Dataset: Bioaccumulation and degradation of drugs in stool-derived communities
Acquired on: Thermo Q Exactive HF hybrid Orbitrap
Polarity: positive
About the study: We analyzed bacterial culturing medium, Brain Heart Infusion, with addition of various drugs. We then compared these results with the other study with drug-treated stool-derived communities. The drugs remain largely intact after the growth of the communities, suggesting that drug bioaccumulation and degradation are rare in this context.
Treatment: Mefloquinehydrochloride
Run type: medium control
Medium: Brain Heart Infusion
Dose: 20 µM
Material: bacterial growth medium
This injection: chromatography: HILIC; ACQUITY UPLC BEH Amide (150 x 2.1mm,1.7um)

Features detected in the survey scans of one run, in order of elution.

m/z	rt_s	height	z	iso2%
442.278	168	8.3e5	-	-
780.498	168	8.0e5	-	-
423.235	168	7.5e5	-	-
456.293	168	5.0e5	-	-
687.393	168	3.6e5	-	-
333.192	169	3.4e6	-	-
109.069	169	2.5e6	-	-
588.299	169	1.8e6	1	-
325.043	169	1.7e6	-	-
239.139	169	1.2e6	-	-
227.103	169	1.1e6	-	-
606.262	169	1.1e6	-	-
297.108	169	9.6e5	-	-
608.296	169	9.6e5	-	-
61.032	169	9.2e5	-	-
245.126	169	9.0e5	-	-
415.227	169	8.6e5	-	-
61.033	169	8.2e5	-	-
360.244	169	6.4e5	-	-
457.240	169	6.4e5	-	-
243.170	169	6.3e5	-	-
362.156	169	3.5e6	-	-
319.140	169	2.7e6	-	-
302.135	169	1.9e6	-	-
428.287	169	1.8e6	-	-
199.083	169	1.7e6	-	-
274.140	169	1.4e6	-	-
390.198	169	1.4e6	-	-
248.124	169	1.3e6	-	-
398.204	169	9.9e5	-	-
74.024	169	9.6e5	-	-
299.101	169	9.1e5	-	-
98.024	169	9.0e5	-	-
150.076	169	8.9e5	-	-
387.199	169	8.3e5	-	-
65.049	169	8.0e5	-	-
377.203	169	7.8e5	-	-
346.161	169	7.1e5	-	-
261.194	169	6.6e5	-	-
72.050	169	5.9e5	-	-
391.182	169	5.9e5	-	-
63.203	169	5.8e5	-	-
72.051	169	4.9e5	-	-
366.729	169	4.6e5	-	-
287.135	169	4.1e5	-	-
631.323	169	4.1e6	1	-
385.129	169	3.3e6	1	-
620.277	169	1.9e6	-	-
436.240	169	1.5e6	-	-
531.277	169	1.3e6	-	-
149.058	169	1.2e6	-	-
134.058	169	8.9e5	-	-
226.155	169	8.5e5	-	-
155.043	169	8.3e5	-	-
647.361	169	6.7e5	-	-
239.150	169	6.3e5	-	-
85.029	169	5.3e5	-	-
65.050	169	5.1e5	-	-
70.029	169	5.0e5	-	-
239.114	169	3.7e5	-	-
359.240	170	4.1e6	-	-
389.251	170	4.1e6	1	-
188.176	170	3.9e6	1	-
201.087	170	2.6e6	-	-
151.079	170	2.4e6	-	-
678.321	170	2.1e6	1	-
343.172	170	1.8e6	-	-
275.125	170	1.7e6	-	-
453.246	170	1.7e6	-	-
419.178	170	1.2e6	-	-
393.224	170	1.0e6	-	-
332.238	170	9.0e5	-	-
370.208	170	8.6e5	-	-
131.034	170	7.3e5	-	-
171.076	170	7.2e5	-	-
264.108	170	5.8e5	-	-
149.023	170	3.8e5	-	-
301.151	170	3.4e6	1	-
238.155	170	2.7e6	1	-
566.293	170	2.7e6	1	-
282.118	170	2.6e6	1	-
283.650	170	1.8e6	2	-
162.076	170	1.6e6	-	-
373.256	170	1.5e6	-	-
402.271	170	1.3e6	-	-
379.209	170	1.3e6	-	-
359.193	170	1.1e6	-	-
189.087	170	1.1e6	-	-
371.240	170	1.0e6	-	-
228.171	170	9.1e5	-	-
218.186	170	8.6e5	-	-
354.214	170	8.5e5	-	-
460.313	170	7.4e5	-	-
186.124	170	6.7e5	-	-
360.224	170	5.2e5	-	-
545.257	170	5.1e5	-	-
124.039	170	4.7e5	-	-
446.296	170	4.1e5	-	-
242.113	170	3.3e5	-	-
203.139	170	4.2e6	-	-
458.224	170	2.3e6	1	24
131.129	170	1.9e6	-	-
364.154	170	1.7e6	-	-
198.053	170	1.5e6	-	-
408.234	170	1.3e6	-	-
447.227	170	1.1e6	2	-
365.218	170	8.7e5	-	-
254.150	170	8.2e5	-	-
388.219	170	5.8e5	-	-
99.304	170	5.3e5	-	-
458.297	170	4.6e5	-	-
99.305	170	4.6e5	-	-
272.124	170	3.3e5	-	-
339.140	170	3.2e5	-	-
90.055	171	4.5e6	-	-
326.182	171	4.0e6	1	-
274.212	171	3.3e6	-	-
454.303	171	3.1e6	1	-
204.098	171	2.7e6	-	-
713.419	171	2.6e6	1	-
227.655	171	1.7e6	-	-
212.139	171	1.7e6	-	-
511.251	171	1.7e6	1	-
415.194	171	1.5e6	1	-
446.225	171	1.1e6	-	-
488.308	171	6.6e5	-	-
164.129	171	6.4e5	-	-
264.169	171	5.1e5	-	-
374.204	171	5.1e5	-	-
172.121	171	5.0e5	-	-
649.863	171	4.9e5	-	-
189.123	171	4.3e5	-	-
451.230	171	4.2e5	-	-
232.119	171	4.0e5	-	-
474.292	171	3.9e5	-	-
644.307	171	3.7e6	1	-
170.092	171	3.6e6	-	-
290.135	171	3.5e6	1	-
341.218	171	2.8e6	1	-
315.166	171	2.1e6	-	-
723.365	171	2.0e6	3	-
403.230	171	1.6e6	-	-
278.135	171	1.4e6	-	-
213.171	171	1.3e6	-	-
211.108	171	1.3e6	-	-
343.234	171	1.2e6	-	-
319.150	171	1.1e6	-	-
385.220	171	7.1e5	-	-
417.199	171	7.0e5	-	-
131.333	171	6.9e5	-	-
434.224	171	6.5e5	-	-
372.188	171	6.0e5	-	-
173.021	171	4.8e5	-	-
131.336	171	4.7e5	-	-
395.745	171	4.3e5	-	-
476.236	171	3.9e5	-	-
473.309	171	3.4e5	-	-
334.161	172	4.4e6	1	-
463.204	172	2.4e6	1	33
348.071	172	1.9e6	-	-
234.097	172	1.7e6	-	-
387.187	172	1.7e6	-	-
443.218	172	1.7e6	2	-
450.257	172	1.4e6	-	-
502.299	172	1.2e6	-	-
519.293	172	1.2e6	1	-
351.203	172	9.8e5	-	-
428.214	172	9.7e5	-	-
287.117	172	8.6e5	-	-
679.685	172	6.9e5	3	-
251.653	172	6.3e5	-	-
157.134	172	5.8e5	-	-
596.377	172	5.7e5	-	-
757.375	172	5.0e5	-	-
507.770	172	3.6e5	-	-
669.357	172	3.5e5	-	-
252.108	172	3.9e6	1	-
428.262	172	2.1e6	1	-
442.748	172	2.0e6	2	-
365.105	172	1.4e6	-	-
559.272	172	9.9e5	-	-
358.172	172	9.2e5	-	-
300.167	172	8.1e5	-	-
288.228	172	7.1e5	-	-
488.283	172	6.6e5	-	-
409.244	172	6.4e5	-	-
369.729	172	5.6e5	-	-
272.197	172	5.1e5	-	-
373.183	172	5.0e5	-	-
223.075	172	4.5e5	-	-
529.334	172	4.3e5	-	-
206.152	172	4.6e6	2	-
416.214	172	2.8e6	-	-
600.299	172	2.3e6	-	-
418.266	172	1.9e6	1	-
724.315	172	1.5e6	1	-
267.101	172	1.1e6	-	-
409.220	172	9.3e5	-	-
381.213	172	9.0e5	-	-
485.235	172	7.9e5	-	-
174.160	172	7.8e5	-	-
318.130	172	7.5e5	-	-
403.182	172	7.2e5	-	-
325.113	172	6.4e5	-	-
352.727	172	5.5e5	-	-
422.735	172	5.0e5	-	-
103.123	172	4.4e5	-	-
268.166	172	4.4e5	-	-
402.198	172	4.1e5	-	-
326.145	172	4.0e5	-	-
405.198	173	4.3e6	1	-
369.250	173	4.2e6	1	-
414.271	173	4.1e6	1	-
185.128	173	3.8e6	-	-
375.224	173	3.5e6	1	-
661.331	173	3.4e6	3	-
375.235	173	3.1e6	1	-
373.245	173	3.0e6	-	-
443.743	173	2.9e6	2	-
294.167	173	2.4e6	-	-
400.255	173	1.9e6	-	-
187.126	173	1.6e6	-	-
111.559	173	1.2e6	-	-
398.204	173	1.2e6	-	-
425.725	173	1.2e6	2	-
198.087	173	1.2e6	-	-
444.281	173	1.1e6	-	-
435.209	173	1.0e6	-	-
617.651	173	9.5e5	3	-
111.562	173	9.5e5	-	-
589.283	173	8.8e5	-	-
474.267	173	6.6e5	-	-
421.193	173	6.5e5	-	-
626.387	173	6.0e5	-	-
414.210	173	5.9e5	-	-
275.184	173	5.8e5	-	-
432.282	173	5.4e5	-	-
325.043	173	5.2e5	-	-
349.191	173	4.9e5	-	-
250.166	173	4.4e5	-	-
260.143	173	4.3e5	-	-
549.304	173	4.4e6	1	-
357.250	173	3.8e6	1	-
179.128	173	3.4e6	2	-
402.246	173	2.4e6	1	-
422.250	173	2.1e6	1	-
416.262	173	1.6e6	-	-
384.188	173	1.1e6	-	-
546.240	173	1.1e6	1	-
147.587	173	9.2e5	-	-
460.276	173	7.8e5	-	-
612.372	173	6.2e5	-	-
61.545	173	5.8e5	-	-
313.697	173	5.6e5	-	-
224.623	173	5.2e5	-	-
224.139	173	5.2e5	-	-
318.203	173	5.1e5	-	-
68.546	173	5.0e5	-	-
61.546	173	4.7e5	-	-
499.299	173	4.4e5	-	-
68.547	173	4.2e5	-	-
355.234	173	4.1e5	-	-
318.677	173	3.6e5	-	-
486.292	173	3.4e5	-	-
205.082	174	4.1e6	1	-
331.209	174	3.8e6	1	-
679.353	174	3.7e6	1	-
180.087	174	2.6e6	-	-
360.688	174	2.2e6	2	-
374.240	174	1.9e6	-	-
275.155	174	1.7e6	-	-
345.177	174	1.6e6	-	-
312.167	174	1.5e6	-	-
472.290	174	1.5e6	-	-
388.256	174	1.2e6	-	-
462.219	174	1.2e6	-	-
413.763	174	1.2e6	-	-
412.219	174	1.1e6	-	-
225.123	174	1.1e6	-	-
188.139	174	1.0e6	-	-
802.446	174	8.2e5	-	-
455.225	174	8.1e5	-	-
504.249	174	7.8e5	-	-
489.230	174	7.5e5	-	-
521.277	174	7.1e5	2	-
386.204	174	6.3e5	-	-
764.366	174	6.2e5	-	-
370.172	174	5.8e5	-	-
257.161	174	5.2e5	-	-
295.096	174	5.1e5	-	-
547.291	174	4.5e5	-	-
548.293	174	4.5e5	-	-
621.818	174	4.5e5	-	-
418.193	174	4.0e5	-	-
363.201	174	3.6e5	-	-
365.183	174	3.6e5	-	-
408.224	174	3.4e5	-	-
116.034	174	4.8e6	-	-
338.182	174	3.7e6	1	-
163.071	174	2.9e6	-	-
189.135	174	2.8e6	-	-
382.686	174	2.2e6	2	-
348.140	174	2.0e6	-	-
201.087	174	1.9e6	-	-
631.276	174	1.6e6	-	-
485.772	174	9.1e5	2	-
489.277	174	8.3e5	-	-
545.256	174	7.3e5	-	-
522.266	174	7.3e5	-	-
406.182	174	7.3e5	-	-
306.130	174	7.0e5	-	-
368.698	174	6.3e5	-	-
187.071	174	6.2e5	-	-
323.145	174	5.9e5	-	-
263.635	174	5.0e5	-	-
275.135	174	4.7e5	-	-
543.819	174	4.6e5	2	-
729.029	174	4.1e5	3	-
401.178	174	4.1e5	-	-
377.167	174	3.5e5	-	-
240.097	174	3.4e5	-	-
328.106	174	3.6e6	-	-
310.176	174	3.5e6	1	-
178.071	174	3.2e6	-	-
373.172	174	3.2e6	1	-
259.140	174	3.0e6	-	-
646.662	174	2.8e6	3	-
74.024	174	2.7e6	-	-
405.711	174	1.2e6	2	-
208.082	174	1.1e6	-	-
523.225	174	6.4e5	-	-
581.815	174	6.3e5	-	-
304.652	174	6.3e5	-	-
339.140	174	5.9e5	-	-
264.108	174	5.4e5	-	-
306.690	174	4.3e5	-	-
449.188	174	3.8e5	-	-
185.116	174	3.7e5	-	-
70.029	174	3.4e5	-	-
235.092	175	4.7e6	1	-
157.108	175	4.5e6	-	-
282.118	175	3.8e6	-	-
324.059	175	3.1e6	-	-
133.584	175	2.7e6	-	-
204.098	175	2.6e6	-	-
250.092	175	2.3e6	-	-
220.082	175	2.0e6	-	-
274.103	175	1.5e6	-	-
192.087	175	1.4e6	-	-
408.209	175	1.2e6	1	-
561.251	175	1.1e6	1	-
112.051	175	1.0e6	-	-
411.161	175	7.4e5	-	-
222.097	175	6.5e5	-	-
191.066	175	6.4e5	-	-
317.146	175	6.2e5	-	-
590.298	175	5.7e5	-	-
546.288	175	5.2e5	-	-
279.119	175	5.2e5	-	-
388.183	175	4.9e5	-	-
886.415	175	4.5e5	-	-
350.156	175	4.5e5	-	-
396.161	175	3.5e5	-	-
295.114	175	3.8e6	-	-
305.146	175	3.4e6	1	-
303.203	175	3.1e6	1	-
262.103	175	2.5e6	-	-
161.128	175	2.0e6	-	-
231.098	175	1.4e6	-	-
259.093	175	1.3e6	-	-
238.092	175	1.2e6	-	-
309.129	175	1.1e6	-	-
292.103	175	9.4e5	-	-
381.711	175	9.1e5	2	-
253.085	175	8.1e5	-	-
283.153	175	8.0e5	-	-
264.119	175	7.5e5	-	-
435.172	175	7.2e5	-	-
249.145	175	7.1e5	-	-
378.151	175	7.0e5	-	-
323.665	175	6.6e5	-	-
344.200	175	6.6e5	-	-
389.216	175	5.5e5	-	-
556.298	175	5.3e5	1	-
265.195	175	5.1e5	-	-
172.108	175	4.8e5	-	-
392.166	175	4.7e5	-	-
171.113	175	4.7e5	-	-
197.092	175	4.0e5	-	-
700.326	175	3.7e5	-	-
143.105	176	3.9e6	-	-
253.130	176	3.5e6	1	-
136.590	176	3.4e6	-	-
285.203	176	2.7e6	-	-
646.323	176	1.6e6	-	-
361.208	176	1.1e6	-	-
313.174	176	1.0e6	-	-
436.241	176	7.9e5	-	-
481.160	176	6.1e5	-	-
347.156	176	5.7e5	-	-
